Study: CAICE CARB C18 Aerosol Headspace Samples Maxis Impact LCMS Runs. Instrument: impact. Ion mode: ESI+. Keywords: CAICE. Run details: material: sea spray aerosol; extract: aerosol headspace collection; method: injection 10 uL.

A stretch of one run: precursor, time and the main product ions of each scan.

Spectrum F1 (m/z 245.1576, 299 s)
119.058 38
145.076 58
146.055 19
146.083 46
147.090 25
149.103 22
151.111 21
171.090 20
173.073 40
174.075 16
175.087 100
183.093 18
199.092 18
228.143 23

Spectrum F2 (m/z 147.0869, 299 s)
81.897 5
92.062 6
101.044 6
104.006 6
104.049 8
105.064 8
107.075 5
119.059 11
120.085 6
131.060 33
132.067 100
133.071 16
134.052 7
145.076 6

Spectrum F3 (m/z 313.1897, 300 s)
98.978 52
119.061 53
121.059 57
123.083 56
137.098 53
149.056 100
157.074 53
161.097 53
181.994 53
185.024 55
209.094 52
212.005 54
217.190 54
271.149 84

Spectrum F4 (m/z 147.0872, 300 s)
92.046 12
119.032 13
119.059 10
131.062 36
132.067 100
132.100 14
133.067 20
145.070 11

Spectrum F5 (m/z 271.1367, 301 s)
111.080 29
123.080 20
131.064 30
139.077 27
155.005 32
159.092 59
182.083 36
183.092 58
185.107 77
195.094 23
197.105 27
210.107 22
243.151 100
255.149 57

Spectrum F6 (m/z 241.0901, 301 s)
98.974 54
137.022 15
156.066 25
157.076 22
159.091 43
165.016 15
169.077 16
170.085 20
171.090 39
195.091 22
199.087 80
200.093 17
222.079 29
223.086 100

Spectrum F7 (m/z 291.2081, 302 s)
92.047 14
119.060 34
145.074 25
159.091 22
172.987 15
214.975 14
227.933 16
245.961 14
247.096 100
248.101 22
262.089 15
271.217 21
275.144 20
289.088 14

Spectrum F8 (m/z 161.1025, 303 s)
92.045 11
98.970 7
103.949 6
104.990 7
119.059 29
123.829 6
128.051 6
131.059 22
132.069 24
145.076 100
146.083 74
147.090 6
156.009 7
159.093 8

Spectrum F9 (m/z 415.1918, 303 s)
119.049 93
132.067 80
145.077 73
159.091 100
187.953 57
213.985 54
255.003 55
270.121 56
295.203 56
299.188 58
305.069 66
315.218 55
342.979 60
350.108 53

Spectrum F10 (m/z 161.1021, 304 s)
46.068 8
74.952 8
86.008 8
89.015 7
92.044 11
105.033 8
118.060 8
119.059 29
131.066 23
132.068 38
133.072 14
145.076 100
146.083 42
159.087 11

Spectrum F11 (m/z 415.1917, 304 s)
112.026 62
119.056 62
121.076 64
124.115 61
132.067 100
145.079 84
154.075 62
157.825 61
203.020 67
213.035 60
226.954 61
255.172 61
273.991 67
313.142 66

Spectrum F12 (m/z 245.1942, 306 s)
119.061 28
123.117 16
131.060 34
132.068 100
139.116 16
145.076 80
146.081 23
151.047 25
158.088 18
164.143 16
167.035 17
173.986 19
191.027 16
191.082 17

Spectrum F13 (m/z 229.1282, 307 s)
119.058 11
143.056 12
145.077 9
158.083 21
159.091 13
169.080 10
171.092 93
172.100 82
185.109 13
186.116 100
187.123 13
196.099 20
211.124 29
214.111 11

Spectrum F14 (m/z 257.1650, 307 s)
98.974 39
123.079 24
131.059 31
132.064 33
132.957 100
145.077 38
149.956 25
159.090 59
172.099 23
173.107 81
173.960 36
187.122 35
191.970 35
229.166 31

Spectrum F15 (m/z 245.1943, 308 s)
71.941 34
109.062 47
117.068 44
119.062 91
123.084 58
132.068 100
133.075 55
136.097 38
145.075 68
171.091 49
175.121 31
177.079 30
187.122 49
240.991 32

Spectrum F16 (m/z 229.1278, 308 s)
144.069 15
145.075 21
158.083 12
159.091 10
171.092 100
172.099 61
173.102 14
181.073 13
185.108 17
186.116 78
187.122 12
196.100 18
199.088 10
211.124 20

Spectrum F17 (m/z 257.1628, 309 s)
98.973 55
131.059 42
132.071 39
132.957 75
142.952 52
145.078 40
146.086 35
171.092 35
172.103 52
173.107 100
173.960 45
175.086 77
191.975 47
197.107 47

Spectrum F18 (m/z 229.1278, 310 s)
109.099 16
130.063 18
132.068 16
133.072 18
137.094 18
144.065 25
159.094 18
171.093 88
172.100 32
181.084 19
183.095 16
186.115 100
187.115 15
211.125 25

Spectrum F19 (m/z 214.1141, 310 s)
96.056 11
113.016 11
114.950 18
131.107 10
131.948 34
132.956 100
142.955 29
149.961 11
150.972 18
151.965 11
164.034 12
167.004 10
173.961 10
189.981 11

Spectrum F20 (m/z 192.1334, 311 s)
91.053 29
98.970 3
118.066 8
119.048 100
120.052 9
132.061 3
132.958 7

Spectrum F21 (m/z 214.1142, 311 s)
111.997 16
114.948 47
131.949 20
132.071 17
132.959 100
141.022 18
142.955 40
150.967 22
151.118 15
171.094 15
172.103 27
173.961 25
191.972 19
198.086 17

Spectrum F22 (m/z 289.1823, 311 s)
119.059 3
131.060 2
132.065 5
145.074 3
147.092 4
157.076 5
171.057 2
171.094 3
172.099 18
173.103 2
187.123 100
188.127 12
247.099 10

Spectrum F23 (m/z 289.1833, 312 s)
119.058 4
131.058 3
132.070 4
145.077 3
147.093 3
157.076 4
159.094 3
172.100 26
173.102 4
187.124 100
188.126 13
247.099 7

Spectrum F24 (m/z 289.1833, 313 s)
119.057 3
123.077 3
125.092 3
132.069 6
147.091 3
157.077 4
159.092 3
171.091 5
172.100 26
173.106 3
187.124 100
188.128 12
247.100 9
248.106 3

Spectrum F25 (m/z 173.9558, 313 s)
51.936 8
98.935 9
116.047 9
119.061 21
131.061 36
131.942 8
132.068 100
143.057 10
145.073 18
146.009 9
152.984 8
157.075 22
158.085 32
158.109 11

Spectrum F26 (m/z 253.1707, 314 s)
114.946 51
129.071 38
130.961 55
132.960 100
140.955 37
145.076 45
146.076 37
146.976 42
160.908 37
173.964 73
191.969 62
192.970 47
206.094 38
208.106 45

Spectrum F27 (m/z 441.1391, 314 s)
119.063 67
131.080 59
141.115 97
156.897 64
161.939 65
173.103 71
175.123 100
199.901 63
305.106 85
314.209 78
325.221 60
340.116 64
361.406 62
411.133 82

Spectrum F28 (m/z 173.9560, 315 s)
93.004 7
107.079 7
111.016 7
119.059 16
129.971 8
131.060 31
132.068 100
133.069 20
145.077 31
151.049 7
157.076 21
158.082 28
159.103 7
167.868 7

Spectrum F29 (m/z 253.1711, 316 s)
114.947 43
132.957 100
140.956 55
142.957 73
149.958 35
161.138 37
173.966 42
179.101 38
185.070 68
191.970 40
195.093 59
209.092 44
213.109 33
234.106 37

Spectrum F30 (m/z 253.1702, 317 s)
91.053 27
105.074 27
130.960 34
132.958 100
142.951 29
147.114 19
150.970 36
167.918 33
168.929 17
171.965 29
173.963 28
179.037 20
197.066 22
214.087 17

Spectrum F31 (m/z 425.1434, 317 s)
98.974 80
121.068 100
141.138 80
145.025 80
165.097 97
193.124 83
203.025 84
215.060 83
218.030 80
265.114 95
272.949 83
296.116 86
344.978 81
393.228 84

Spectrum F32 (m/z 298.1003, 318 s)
98.972 15
119.047 20
121.099 13
125.978 14
131.060 15
135.114 21
147.053 14
177.121 14
216.848 15
253.106 18
256.970 13
271.098 100
272.102 25
282.084 14

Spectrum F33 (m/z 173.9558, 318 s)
47.990 8
91.053 13
93.059 9
118.898 9
119.056 13
131.059 77
132.069 100
143.062 10
145.077 26
146.088 16
157.073 19
157.993 9
158.083 39
159.089 12

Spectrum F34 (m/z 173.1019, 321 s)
54.005 8
107.048 9
119.064 12
131.061 35
132.067 100
133.076 12
139.008 10
145.073 24
146.086 8
147.063 8
156.980 8
157.077 25
158.085 44
159.092 10

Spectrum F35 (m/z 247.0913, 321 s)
100.973 39
106.036 36
116.961 36
119.060 67
129.045 100
130.039 36
136.085 59
136.999 36
143.085 38
156.054 54
162.056 40
167.985 37
175.916 40
212.009 42

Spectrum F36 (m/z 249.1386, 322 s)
92.051 8
98.974 7
119.060 22
121.027 11
129.043 11
130.046 11
132.067 11
149.062 10
168.859 7
176.022 8
178.914 7
192.967 11
246.091 7
247.100 100

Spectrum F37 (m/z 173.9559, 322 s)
86.046 9
98.975 9
105.048 7
116.933 7
119.061 11
129.019 7
131.061 28
132.068 100
134.082 8
145.075 16
146.086 10
157.078 16
158.083 37
159.084 13

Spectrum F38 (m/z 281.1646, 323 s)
107.085 21
134.958 22
135.120 22
144.007 27
151.040 21
153.090 21
160.099 23
171.062 100
181.055 21
193.121 23
197.070 22
199.117 25
205.122 21
247.173 31

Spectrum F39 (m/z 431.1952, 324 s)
165.090 10
173.067 19
212.071 7
223.129 11
225.101 24
241.133 16
255.112 38
265.129 11
280.231 14
283.145 100
284.144 9
298.237 14
313.153 41
314.165 10

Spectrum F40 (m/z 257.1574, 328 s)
98.973 31
114.948 34
131.948 29
132.959 100
142.951 51
146.085 29
151.970 24
157.075 36
158.085 48
175.086 25
183.098 29
197.108 27
225.062 27
255.123 21

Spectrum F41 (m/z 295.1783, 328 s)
93.068 47
98.973 53
109.100 66
137.094 100
141.091 47
141.148 54
145.080 46
177.133 47
180.977 52
187.988 51
192.007 45
205.091 46
271.105 89
281.174 46

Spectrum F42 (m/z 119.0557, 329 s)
91.048 59
92.051 95
92.067 100
93.061 89
116.967 79

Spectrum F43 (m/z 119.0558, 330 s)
85.911 9
92.047 19
119.059 100

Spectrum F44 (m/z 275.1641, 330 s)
131.061 16
132.067 50
133.069 7
145.075 15
146.077 7
157.077 6
171.093 12
172.094 10
173.110 7
215.154 100
216.160 22
259.099 6
260.093 7
270.051 8

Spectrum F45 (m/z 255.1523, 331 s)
107.085 36
109.100 57
111.079 45
125.095 26
132.958 40
135.079 35
135.114 23
137.096 24
139.075 52
149.133 100
151.149 87
167.144 70
191.142 23
195.138 92

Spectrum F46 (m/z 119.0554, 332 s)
74.003 42
75.993 36
92.048 100

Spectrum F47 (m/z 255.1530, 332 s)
107.085 38
109.100 80
111.080 46
119.084 33
123.117 21
125.095 42
135.080 38
137.096 42
139.075 70
149.132 100
151.148 66
167.143 83
191.142 22
195.139 90

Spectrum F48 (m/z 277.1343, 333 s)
108.065 46
119.063 45
142.951 48
172.115 49
173.051 43
173.967 48
192.041 46
193.016 45
194.900 43
210.051 61
215.153 76
242.042 75
249.117 58
259.099 100

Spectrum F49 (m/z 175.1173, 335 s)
68.965 11
98.975 31
104.049 11
118.053 12
121.088 11
128.060 20
131.060 100
132.067 89
133.075 35
145.077 22
157.078 15
158.084 38
159.090 17
173.107 14

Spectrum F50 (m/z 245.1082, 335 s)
100.990 62
119.017 60
119.054 81
120.053 60
140.117 74
146.059 65
148.077 62
153.058 74
156.073 59
169.058 67
173.109 59
173.125 100
203.068 64
209.128 60

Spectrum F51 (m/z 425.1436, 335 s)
119.045 81
141.111 77
149.132 61
165.049 57
173.027 63
197.071 60
217.862 61
239.121 100
250.020 58
255.153 73
285.028 65
345.099 70
386.122 60
407.146 58

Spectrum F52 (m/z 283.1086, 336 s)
119.048 100
130.060 15
145.072 14
149.129 17
169.995 16
172.982 15
184.104 14
185.102 15
196.101 15
211.035 14
233.045 15
246.118 14
262.150 16
265.104 16

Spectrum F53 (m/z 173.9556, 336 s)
88.888 12
104.053 10
117.068 11
119.059 10
130.069 12
131.060 40
132.067 100
133.071 30
134.091 10
145.077 38
157.075 57
158.081 34
159.089 22
172.167 16

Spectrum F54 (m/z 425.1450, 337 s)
111.077 57
139.015 58
141.111 100
142.114 76
145.018 92
159.097 55
195.047 54
203.062 61
222.112 55
234.064 61
240.233 55
241.093 54
241.235 84
285.048 63

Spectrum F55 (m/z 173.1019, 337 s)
98.976 7
106.036 8
110.972 6
116.919 7
119.062 7
131.060 41
132.067 100
143.082 8
145.077 15
152.920 7
157.077 15
158.083 22
159.085 8
170.047 7

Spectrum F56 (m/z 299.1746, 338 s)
95.088 46
97.049 45
99.041 43
99.992 42
119.091 42
124.086 47
159.092 66
196.137 41
196.922 42
197.946 47
219.177 56
230.159 64
247.167 100
271.097 42

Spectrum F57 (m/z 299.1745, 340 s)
109.097 47
119.047 58
135.079 41
151.108 44
172.933 59
175.163 41
179.146 41
227.098 41
240.938 45
249.122 45
256.973 59
297.159 54
297.173 65
297.208 100

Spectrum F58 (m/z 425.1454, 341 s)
91.051 20
112.988 15
119.049 100
120.051 25
124.989 20
234.829 14
263.066 14
267.050 16
271.089 19
281.073 20
289.106 28
302.091 25
305.103 42
339.071 16

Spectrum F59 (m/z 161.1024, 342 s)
98.979 6
101.014 6
102.967 6
104.990 5
118.050 9
119.063 6
120.046 7
122.017 6
131.057 9
132.068 13
133.067 6
145.076 100
146.083 32
147.085 5

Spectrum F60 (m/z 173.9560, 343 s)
103.017 9
103.053 9
106.024 9
118.049 12
119.060 25
131.060 37
132.067 100
133.070 22
145.074 30
147.109 9
152.971 9
157.077 26
158.086 39
159.089 10
